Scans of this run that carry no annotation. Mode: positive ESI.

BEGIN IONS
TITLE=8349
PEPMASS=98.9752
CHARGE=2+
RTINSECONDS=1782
56.9650 999
57.9351 27
71.0491 27
98.9753 506
116.9858 448
END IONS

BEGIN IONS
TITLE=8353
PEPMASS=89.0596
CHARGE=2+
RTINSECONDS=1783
54.2294 23
55.0546 21
55.0697 23
55.9347 31
58.0290 191
64.1773 22
65.5011 21
71.0685 49
72.0443 128
72.0808 484
73.6211 22
87.4655 24
89.0597 999
90.9479 25
END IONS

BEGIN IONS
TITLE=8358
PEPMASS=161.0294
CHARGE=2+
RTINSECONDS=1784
87.0441 40
101.0083 147
119.0189 999
119.9671 21
120.0194 28
133.0648 29
137.0295 308
143.0355 70
161.0295 74
179.0400 67
179.0568 30
END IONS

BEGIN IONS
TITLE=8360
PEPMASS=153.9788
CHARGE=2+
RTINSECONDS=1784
68.9626 273
70.9418 70
76.9568 34
86.9731 136
88.9523 66
94.9675 47
109.9891 335
112.9525 23
127.9997 99
130.9630 785
148.9736 999
153.9792 127
166.9842 33
171.9894 87
END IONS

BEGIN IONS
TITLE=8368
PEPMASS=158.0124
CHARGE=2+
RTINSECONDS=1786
56.9650 21
57.9350 68
75.9453 45
93.9559 69
98.9753 305
116.9719 999
116.9858 261
131.9954 88
134.9585 87
134.9964 148
152.9691 366
170.9798 68
175.9852 40
END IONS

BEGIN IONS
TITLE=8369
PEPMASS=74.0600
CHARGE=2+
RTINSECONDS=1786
56.0498 157
57.0338 307
74.0600 999
END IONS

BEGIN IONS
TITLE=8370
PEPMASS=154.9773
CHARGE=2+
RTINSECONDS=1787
67.0544 90
69.9610 112
71.9402 23
81.0699 27
109.1012 55
113.9507 38
131.9614 726
149.9719 999
154.9772 32
167.9824 74
172.9877 36
END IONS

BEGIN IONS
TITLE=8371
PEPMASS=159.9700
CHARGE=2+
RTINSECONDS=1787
59.9305 82
95.9513 75
101.0083 78
118.0349 110
118.9673 999
119.0189 388
124.0243 85
133.9908 99
136.0455 91
136.9541 96
137.0295 139
142.0349 869
154.9646 418
178.0560 364
END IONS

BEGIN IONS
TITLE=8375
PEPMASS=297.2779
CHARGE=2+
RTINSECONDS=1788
57.0702 741
69.0700 999
71.0856 513
81.0699 618
83.0855 910
95.0855 645
97.0648 344
97.1012 806
107.0855 419
109.1012 388
111.1168 360
121.1012 619
135.1168 673
149.1325 371
END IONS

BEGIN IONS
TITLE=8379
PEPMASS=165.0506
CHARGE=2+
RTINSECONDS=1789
57.0701 42
69.0336 88
81.0699 34
95.0854 31
101.0083 151
109.1012 35
119.0190 858
124.0242 84
137.0296 255
142.0349 999
160.0455 245
END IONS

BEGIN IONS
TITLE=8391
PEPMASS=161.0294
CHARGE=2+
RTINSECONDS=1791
87.0441 40
101.0083 148
119.0190 999
119.9674 27
120.0196 32
133.0648 29
137.0295 313
143.0353 61
161.0295 65
179.0401 69
179.0568 29
END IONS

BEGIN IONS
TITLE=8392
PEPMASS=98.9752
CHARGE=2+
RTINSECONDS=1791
56.9651 999
88.0042 21
98.9753 512
116.9859 457
END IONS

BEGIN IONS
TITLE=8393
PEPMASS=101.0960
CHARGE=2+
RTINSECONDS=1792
53.0025 73
55.0546 316
56.0498 95
57.0702 999
59.0494 66
59.0606 497
59.9305 21
60.0447 110
72.0808 58
83.0492 24
83.0604 21
84.0443 32
119.0190 706
END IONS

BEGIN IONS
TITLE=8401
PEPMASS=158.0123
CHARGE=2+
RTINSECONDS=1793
56.9650 21
57.9351 70
75.9453 47
93.9559 71
98.9753 290
116.9719 999
116.9858 251
131.9954 94
134.9586 90
134.9964 146
152.9691 370
153.0069 20
170.9797 55
175.9851 46
END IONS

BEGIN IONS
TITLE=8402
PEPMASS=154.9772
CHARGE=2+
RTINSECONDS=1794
67.0543 78
69.9610 95
81.0698 27
109.1012 40
113.9506 34
131.9614 735
149.9719 999
154.9774 31
167.9825 63
172.9879 37
END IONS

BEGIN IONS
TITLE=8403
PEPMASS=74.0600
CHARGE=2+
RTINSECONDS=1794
56.0498 160
57.0338 275
74.0600 999
END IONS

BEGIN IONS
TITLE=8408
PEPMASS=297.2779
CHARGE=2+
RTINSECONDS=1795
57.0702 648
69.0699 999
71.0856 440
81.0699 584
83.0855 939
93.0699 347
95.0855 650
97.1012 759
107.0855 372
109.1012 384
111.1168 367
121.1012 694
135.1168 649
149.1325 378
END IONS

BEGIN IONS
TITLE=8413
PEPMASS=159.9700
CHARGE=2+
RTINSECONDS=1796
59.9305 73
95.9513 62
101.0083 74
118.0349 110
118.9674 999
119.0190 356
124.0244 81
133.9908 80
136.0455 76
136.9541 82
137.0295 118
142.0349 821
154.9646 401
178.0560 336
END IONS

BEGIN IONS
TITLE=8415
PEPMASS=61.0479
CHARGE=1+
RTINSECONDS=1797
61.0417 182
61.0480 999
END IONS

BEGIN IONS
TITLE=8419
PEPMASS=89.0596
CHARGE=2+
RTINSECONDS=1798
52.4214 24
53.1462 20
55.0545 32
57.2827 24
58.0290 150
71.0685 50
72.0443 67
72.0808 378
89.0597 999
94.9433 28
101.4419 28
END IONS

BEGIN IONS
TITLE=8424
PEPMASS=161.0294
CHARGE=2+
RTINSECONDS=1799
87.0441 48
101.0083 164
119.0190 999
119.9672 25
120.0195 32
133.0648 26
137.0295 304
143.0354 78
161.0296 71
179.0402 72
179.0569 34
END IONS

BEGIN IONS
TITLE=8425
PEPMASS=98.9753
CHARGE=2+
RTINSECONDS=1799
56.9651 999
57.9351 20
71.0492 23
98.9753 489
116.9859 421
END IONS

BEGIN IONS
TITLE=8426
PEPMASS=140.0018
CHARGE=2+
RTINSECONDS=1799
56.9651 125
57.9350 34
98.9753 999
116.9719 211
116.9859 891
134.9964 511
153.0069 54
END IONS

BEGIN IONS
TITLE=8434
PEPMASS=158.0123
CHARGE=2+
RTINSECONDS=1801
56.9651 22
57.9350 71
75.9453 47
93.9559 69
98.9753 329
116.9719 999
116.9858 286
131.9954 90
134.9585 90
134.9964 166
152.9691 380
170.9797 62
175.9851 41
END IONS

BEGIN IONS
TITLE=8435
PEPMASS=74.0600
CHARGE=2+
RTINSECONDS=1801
56.0498 143
57.0338 262
74.0600 999
END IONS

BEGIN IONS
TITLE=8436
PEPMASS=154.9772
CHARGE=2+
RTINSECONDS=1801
67.0543 77
69.9610 108
71.9402 28
81.0699 26
95.0854 20
109.1011 52
113.9506 34
131.9613 705
149.9719 999
154.9771 33
167.9824 76
172.9876 25
END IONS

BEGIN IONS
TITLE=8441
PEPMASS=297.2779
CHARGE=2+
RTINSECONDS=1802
55.0545 391
57.0701 723
69.0699 999
71.0855 525
81.0698 566
83.0855 958
95.0855 712
97.1011 778
107.0855 359
109.1012 363
111.1168 394
121.1011 738
135.1168 683
149.1324 457
END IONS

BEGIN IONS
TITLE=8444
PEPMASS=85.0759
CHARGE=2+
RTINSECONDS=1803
55.5413 15
56.0496 17
57.0337 15
57.0531 14
57.0701 43
58.0654 130
58.5776 14
67.0543 141
68.0496 282
72.0517 15
77.4250 14
77.7752 17
85.0760 999
95.1986 18
END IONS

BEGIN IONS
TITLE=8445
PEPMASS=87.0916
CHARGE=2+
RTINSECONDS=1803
53.0389 13
59.0493 28
59.0606 34
70.0652 561
72.9371 25
87.0916 999
90.9476 25
END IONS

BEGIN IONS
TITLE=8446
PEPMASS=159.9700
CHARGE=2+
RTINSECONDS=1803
59.9304 68
95.9513 67
101.0082 90
118.0349 90
118.9673 999
119.0189 360
124.0243 79
133.9908 95
136.0455 82
136.9540 104
137.0294 120
142.0349 846
154.9646 422
178.0560 291
END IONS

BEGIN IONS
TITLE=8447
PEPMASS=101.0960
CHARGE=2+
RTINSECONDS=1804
53.0025 70
55.0545 341
56.0498 93
57.0702 999
59.0494 63
59.0606 497
60.0446 112
72.0808 55
83.0491 27
83.0604 32
84.0444 41
119.0189 695
END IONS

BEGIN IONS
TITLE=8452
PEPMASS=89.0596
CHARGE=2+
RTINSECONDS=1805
56.5051 21
58.0290 198
61.9495 25
67.7681 23
70.9577 26
71.0686 52
72.0444 44
72.0808 290
76.9329 24
83.6004 20
86.1407 24
87.0042 46
89.0597 999
109.4873 22
END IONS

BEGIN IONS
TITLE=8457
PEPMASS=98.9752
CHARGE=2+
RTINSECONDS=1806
56.9650 999
98.9753 464
116.9858 419
END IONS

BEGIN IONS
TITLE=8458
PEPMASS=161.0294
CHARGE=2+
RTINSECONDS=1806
87.0440 40
101.0083 133
119.0189 999
119.9674 30
120.0195 34
133.0648 26
137.0295 354
143.0352 51
161.0295 71
179.0400 70
179.0569 31
END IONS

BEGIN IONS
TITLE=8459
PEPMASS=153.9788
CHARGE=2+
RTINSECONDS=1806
68.9626 270
70.9418 69
86.9731 124
88.9523 51
94.9674 57
109.9891 355
112.9524 25
127.9997 99
130.9629 767
148.9735 999
153.9795 94
166.9843 31
171.9896 72
END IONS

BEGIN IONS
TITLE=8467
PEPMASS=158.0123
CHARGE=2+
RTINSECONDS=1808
56.9650 31
57.9350 78
75.9452 47
93.9559 65
98.9753 383
116.9719 999
116.9858 346
131.9954 91
134.9585 89
134.9964 181
152.9691 376
153.0070 23
170.9797 64
175.9852 47
END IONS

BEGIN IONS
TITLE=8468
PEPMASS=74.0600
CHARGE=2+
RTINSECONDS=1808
56.0498 155
57.0338 274
74.0600 999
END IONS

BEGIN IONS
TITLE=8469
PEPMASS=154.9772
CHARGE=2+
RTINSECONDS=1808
67.0543 77
69.9610 112
71.9402 22
81.0698 32
95.0855 20
109.1011 53
113.9506 26
131.9613 697
149.9719 999
154.9771 30
167.9824 77
172.9877 38
END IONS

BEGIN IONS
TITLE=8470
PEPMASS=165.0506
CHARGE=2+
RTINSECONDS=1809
69.0336 112
81.0698 24
95.0853 35
101.0083 154
109.1011 57
119.0189 710
124.0242 100
137.0296 218
142.0349 999
160.0455 205
END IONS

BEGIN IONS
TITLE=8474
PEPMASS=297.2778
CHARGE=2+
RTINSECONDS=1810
57.0702 643
67.0543 328
69.0699 999
71.0856 474
81.0699 640
83.0855 850
93.0699 348
95.0855 673
97.1011 853
107.0855 427
109.1012 371
121.1011 586
135.1168 658
149.1325 460
END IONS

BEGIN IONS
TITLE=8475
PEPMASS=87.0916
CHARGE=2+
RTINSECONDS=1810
53.0389 13
59.0494 30
59.0606 42
69.0335 14
70.0652 578
72.9371 29
87.0916 999
90.9476 35
END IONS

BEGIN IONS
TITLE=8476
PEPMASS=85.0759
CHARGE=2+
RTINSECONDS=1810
55.0545 16
56.0498 18
57.0701 29
58.0654 144
65.0387 26
66.7866 16
67.0544 145
68.0495 361
75.2791 16
85.0760 999
89.9954 14
96.9987 14
101.7028 14
103.7764 16
END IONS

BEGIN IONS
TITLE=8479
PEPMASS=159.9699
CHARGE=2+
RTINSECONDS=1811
59.9305 86
95.9513 66
101.0082 82
118.0349 98
118.9673 999
119.0189 371
124.0242 76
133.9908 93
136.0455 72
136.9540 95
137.0295 102
142.0349 797
154.9646 401
178.0560 288
END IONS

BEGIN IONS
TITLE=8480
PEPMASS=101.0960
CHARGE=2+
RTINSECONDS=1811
53.0025 60
55.0545 323
56.0497 96
57.0701 999
59.0494 65
59.0606 518
60.0446 110
72.0808 53
83.0491 22
83.0604 24
84.0443 42
119.0189 635
END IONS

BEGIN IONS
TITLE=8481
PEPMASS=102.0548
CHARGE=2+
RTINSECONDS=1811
56.0498 999
57.0702 66
58.0654 23
58.0735 61
60.0446 100
74.0600 47
84.0444 317
84.0808 26
102.0549 208
END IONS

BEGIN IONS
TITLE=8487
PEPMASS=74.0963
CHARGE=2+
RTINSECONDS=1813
56.0498 50
57.0338 82
59.0368 6
74.0964 999
END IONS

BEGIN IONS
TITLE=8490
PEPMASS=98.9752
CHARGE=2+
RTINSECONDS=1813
56.9650 999
71.0492 21
98.9753 500
116.9858 440
END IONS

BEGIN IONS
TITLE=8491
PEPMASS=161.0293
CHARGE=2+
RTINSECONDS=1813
87.0440 44
101.0082 151
118.9674 27
119.0189 999
119.9672 25
120.0193 26
133.0646 21
137.0294 333
143.0352 60
161.0294 60
179.0400 83
179.0565 34
END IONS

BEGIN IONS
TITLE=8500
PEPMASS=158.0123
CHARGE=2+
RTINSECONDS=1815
56.9650 26
57.9350 74
75.9452 48
93.9558 64
98.9753 355
116.9718 999
116.9857 317
131.9953 90
134.9585 90
134.9964 173
152.9690 389
153.0069 21
170.9796 55
175.9850 41
END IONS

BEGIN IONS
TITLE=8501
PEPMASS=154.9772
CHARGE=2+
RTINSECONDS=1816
67.0543 82
69.9610 99
71.9402 26
109.1011 40
113.9507 32
131.9613 717
149.9719 999
154.9773 31
167.9824 53
172.9876 24
END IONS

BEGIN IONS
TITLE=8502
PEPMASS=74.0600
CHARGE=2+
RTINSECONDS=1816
56.0497 159
57.0337 287
74.0600 999
END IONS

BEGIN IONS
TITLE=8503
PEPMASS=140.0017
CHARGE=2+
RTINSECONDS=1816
56.9650 136
57.9350 22
98.9753 999
116.9719 217
116.9858 945
134.9964 497
153.0070 48
END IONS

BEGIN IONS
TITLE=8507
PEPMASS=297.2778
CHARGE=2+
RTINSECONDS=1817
55.0545 348
57.0701 607
69.0699 999
71.0855 498
81.0698 595
83.0854 863
93.0698 365
95.0854 641
97.1011 775
107.0854 438
109.1011 334
121.1011 627
135.1167 650
149.1324 424
END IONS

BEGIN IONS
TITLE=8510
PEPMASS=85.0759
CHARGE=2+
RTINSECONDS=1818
56.0497 20
56.8087 12
56.9650 15
57.0701 20
58.0654 129
67.0543 71
68.0496 305
71.1012 14
71.6341 14
72.9802 15
74.5173 15
74.9790 15
85.0760 999
END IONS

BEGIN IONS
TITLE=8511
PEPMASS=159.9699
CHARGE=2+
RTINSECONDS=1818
59.9304 67
95.9513 63
101.0082 75
118.0349 79
118.9673 999
119.0189 305
124.0241 54
133.9908 90
136.0455 63
136.9541 85
137.0295 90
142.0349 661
154.9646 377
178.0559 296
END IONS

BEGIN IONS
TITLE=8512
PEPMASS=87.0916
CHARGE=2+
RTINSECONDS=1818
59.0494 24
59.0606 41
70.0652 574
72.9371 30
87.0916 999
90.9476 32
END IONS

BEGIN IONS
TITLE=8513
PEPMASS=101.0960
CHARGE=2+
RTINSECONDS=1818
53.0025 67
55.0545 329
56.0498 81
57.0701 999
59.0494 81
59.0606 492
60.0446 102
72.0808 46
83.0491 28
83.0603 30
84.0443 52
119.0189 574
END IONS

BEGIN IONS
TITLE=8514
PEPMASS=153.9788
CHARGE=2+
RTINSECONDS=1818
68.9626 243
70.9418 85
76.9567 23
86.9730 109
88.9523 51
94.9673 61
109.9890 352
112.9522 23
127.9996 99
130.9629 728
148.9735 999
153.9794 109
166.9840 23
171.9895 74
END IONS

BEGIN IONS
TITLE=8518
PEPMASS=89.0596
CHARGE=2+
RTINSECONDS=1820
55.0544 36
58.0290 160
65.8797 25
67.2959 24
68.9149 25
71.0685 46
71.9552 25
72.0444 55
72.0808 345
86.8487 32
89.0597 999
96.0093 29
97.5182 24
103.1579 27
END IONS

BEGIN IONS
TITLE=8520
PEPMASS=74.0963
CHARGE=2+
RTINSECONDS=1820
56.0498 50
57.0338 90
74.0964 999
END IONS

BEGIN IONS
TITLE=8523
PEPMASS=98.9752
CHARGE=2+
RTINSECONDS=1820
56.9651 999
98.9753 500
116.9859 429
END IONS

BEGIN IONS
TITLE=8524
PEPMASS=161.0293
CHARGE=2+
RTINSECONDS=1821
87.0441 46
101.0083 137
119.0189 999
119.9674 38
120.0193 33
133.0649 27
137.0295 362
143.0352 64
161.0296 62
179.0400 93
179.0570 29
END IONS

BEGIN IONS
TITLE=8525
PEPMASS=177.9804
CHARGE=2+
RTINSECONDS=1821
88.0215 63
118.9674 999
133.9908 339
135.9701 658
136.9540 131
136.9779 72
142.0348 56
153.9806 367
154.9646 508
159.9700 151
160.0455 242
172.9753 59
177.9807 500
195.9910 68
END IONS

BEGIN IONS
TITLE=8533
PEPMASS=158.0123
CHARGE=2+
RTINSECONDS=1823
56.9650 23
57.9351 68
75.9453 46
93.9559 59
98.9753 350
116.9719 999
116.9858 309
131.9954 93
134.9586 86
134.9964 178
152.9691 379
170.9797 68
175.9852 53
END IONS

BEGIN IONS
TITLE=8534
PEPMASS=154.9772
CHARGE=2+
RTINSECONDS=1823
67.0543 75
69.9610 105
71.9403 29
81.0699 27
109.1012 50
113.9508 25
131.9614 764
149.9720 999
154.9772 31
167.9825 78
172.9881 28
END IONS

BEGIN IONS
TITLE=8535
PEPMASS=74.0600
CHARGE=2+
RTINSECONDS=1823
56.0498 169
57.0338 288
59.0368 17
74.0600 999
END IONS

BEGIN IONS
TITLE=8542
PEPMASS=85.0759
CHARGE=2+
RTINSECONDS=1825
52.3354 14
56.0498 17
57.0449 14
57.0701 28
58.0654 99
65.0387 24
67.0543 95
67.8307 13
68.0496 260
75.0267 13
85.0760 999
94.4101 15
101.4200 15
103.9259 14
END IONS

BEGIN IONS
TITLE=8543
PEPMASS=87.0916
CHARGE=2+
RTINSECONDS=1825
59.0494 25
59.0606 42
69.0336 13
70.0652 562
72.9371 33
87.0917 999
90.9476 31
END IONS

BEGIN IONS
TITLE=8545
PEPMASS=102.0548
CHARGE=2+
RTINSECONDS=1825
56.0498 999
57.0702 67
58.0735 57
60.0446 128
74.0600 47
84.0444 311
102.0549 236
END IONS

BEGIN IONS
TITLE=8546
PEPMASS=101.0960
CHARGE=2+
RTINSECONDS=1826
53.0025 64
55.0545 308
56.0498 89
57.0701 999
59.0494 75
59.0606 446
60.0446 94
72.0807 53
83.0604 22
84.0443 37
119.0189 562
END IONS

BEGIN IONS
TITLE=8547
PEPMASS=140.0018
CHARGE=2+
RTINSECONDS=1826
56.9650 163
57.9350 32
98.9753 999
116.9719 202
116.9858 893
134.9964 495
153.0069 54
END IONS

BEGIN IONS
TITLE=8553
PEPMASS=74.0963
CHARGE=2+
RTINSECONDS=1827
56.0498 47
57.0338 84
74.0964 999
END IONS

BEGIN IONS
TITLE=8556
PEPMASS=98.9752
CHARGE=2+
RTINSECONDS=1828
56.9651 999
98.9753 467
116.9858 416
END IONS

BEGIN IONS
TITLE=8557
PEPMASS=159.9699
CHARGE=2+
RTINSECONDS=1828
59.9304 74
95.9513 64
101.0083 66
118.0349 81
118.9673 999
119.0189 288
133.9908 95
136.0455 74
136.9541 91
137.0295 97
142.0349 624
154.9646 377
172.9752 64
178.0560 257
END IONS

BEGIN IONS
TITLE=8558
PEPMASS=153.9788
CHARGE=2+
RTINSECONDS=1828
68.9626 226
70.9418 56
76.9567 21
86.9731 119
88.9523 59
94.9673 56
109.9890 325
112.9524 26
127.9996 97
130.9629 715
148.9735 999
153.9794 103
166.9841 29
171.9894 66
END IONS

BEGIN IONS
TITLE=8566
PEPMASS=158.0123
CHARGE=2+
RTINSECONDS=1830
56.9650 27
57.9350 76
75.9453 41
93.9559 67
98.9753 384
116.9719 999
116.9858 344
131.9954 98
134.9585 87
134.9964 196
152.9691 400
153.0069 25
170.9797 64
175.9851 41
END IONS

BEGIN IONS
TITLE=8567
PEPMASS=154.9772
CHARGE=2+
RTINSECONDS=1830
67.0543 80
69.9610 105
71.9402 32
81.0699 20
109.1012 42
113.9507 31
131.9614 742
149.9719 999
154.9773 36
167.9825 69
172.9879 34
END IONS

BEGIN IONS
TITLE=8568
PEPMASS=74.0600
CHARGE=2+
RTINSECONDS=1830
56.0498 147
57.0338 316
74.0600 999
END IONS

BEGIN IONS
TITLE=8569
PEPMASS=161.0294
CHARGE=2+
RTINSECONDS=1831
87.0440 57
101.0083 159
119.0189 999
119.9672 32
120.0196 34
133.0648 32
137.0295 318
143.0353 70
161.0296 74
179.0400 79
179.0566 30
END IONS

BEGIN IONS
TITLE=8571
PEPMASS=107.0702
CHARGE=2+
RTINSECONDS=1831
54.3028 25
56.7547 25
58.4529 28
58.9163 29
59.3076 27
61.4873 25
61.8293 25
63.0443 133
89.0597 999
90.2742 26
91.0543 36
92.3934 24
104.3968 26
112.2698 27
END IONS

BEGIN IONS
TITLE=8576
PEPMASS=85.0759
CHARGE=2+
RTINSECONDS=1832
51.6607 16
52.0691 15
56.0497 19
56.2326 16
57.0701 38
58.0653 157
62.8039 15
65.6105 17
67.0543 112
68.0496 300
83.1687 23
85.0760 999
END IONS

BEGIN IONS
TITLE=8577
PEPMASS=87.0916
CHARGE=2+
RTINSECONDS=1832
59.0494 29
59.0606 38
70.0652 565
72.9371 30
87.0916 999
90.9477 21
END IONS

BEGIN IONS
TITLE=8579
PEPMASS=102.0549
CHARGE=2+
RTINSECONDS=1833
56.0498 999
57.0702 51
58.0735 52
60.0446 89
74.0600 39
84.0443 303
84.0807 22
102.0549 234
END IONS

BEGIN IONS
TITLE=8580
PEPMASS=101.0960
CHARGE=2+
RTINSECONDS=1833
53.0026 61
55.0545 304
56.0498 102
57.0702 999
59.0494 84
59.0606 449
59.9305 21
60.0446 101
72.0808 58
83.0492 22
83.0602 32
84.0444 31
119.0189 557
END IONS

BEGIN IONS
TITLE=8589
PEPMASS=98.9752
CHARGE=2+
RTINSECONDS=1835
56.9650 999
98.9753 492
116.9858 449
END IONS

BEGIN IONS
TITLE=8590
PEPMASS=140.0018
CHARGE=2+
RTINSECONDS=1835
56.9651 138
57.9351 24
98.9753 997
116.9719 201
116.9859 999
134.9964 524
153.0070 64
END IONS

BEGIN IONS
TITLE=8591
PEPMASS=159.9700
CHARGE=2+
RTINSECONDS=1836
59.9305 69
95.9513 65
101.0082 53
118.0349 83
118.9673 999
119.0189 297
124.0242 55
133.9908 83
136.0455 68
136.9540 88
137.0295 81
142.0349 671
154.9646 389
178.0560 257
END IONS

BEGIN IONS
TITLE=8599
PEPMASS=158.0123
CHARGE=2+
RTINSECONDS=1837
56.9650 27
57.9350 67
75.9453 49
93.9559 60
98.9753 386
116.9719 999
116.9858 329
131.9954 92
134.9585 84
134.9964 194
152.9691 363
153.0069 22
170.9797 61
175.9851 43
END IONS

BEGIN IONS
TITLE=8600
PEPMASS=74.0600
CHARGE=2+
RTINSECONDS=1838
56.0498 161
57.0338 309
74.0600 999
END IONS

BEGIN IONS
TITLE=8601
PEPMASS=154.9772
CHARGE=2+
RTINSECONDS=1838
67.0544 85
69.9610 109
109.1011 53
113.9506 28
131.9613 678
149.9719 999
154.9772 35
167.9825 73
172.9878 28
END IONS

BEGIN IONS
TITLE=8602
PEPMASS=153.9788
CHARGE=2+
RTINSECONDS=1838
68.9626 240
70.9419 64
86.9731 142
88.9524 41
94.9673 49
109.9890 338
112.9523 31
127.9996 95
130.9629 790
148.9735 999
153.9793 114
166.9841 20
171.9895 57
END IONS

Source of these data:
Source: Mus musculus
MS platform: Thermo Exactive Plus Orbitrap
Run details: method: HILIC, positive mode; treatment: cystine starvation plus LPS; time: 9 h; material: bone marrow-derived macrophages; genotype: wild type; chromatography: HILIC; XBridge BEH Amide (150 x 2.1mm, 2.5um)
Data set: Innate immune and metabolic signaling retain damaged mitochondria at cell membranes for mitoxyperilysis
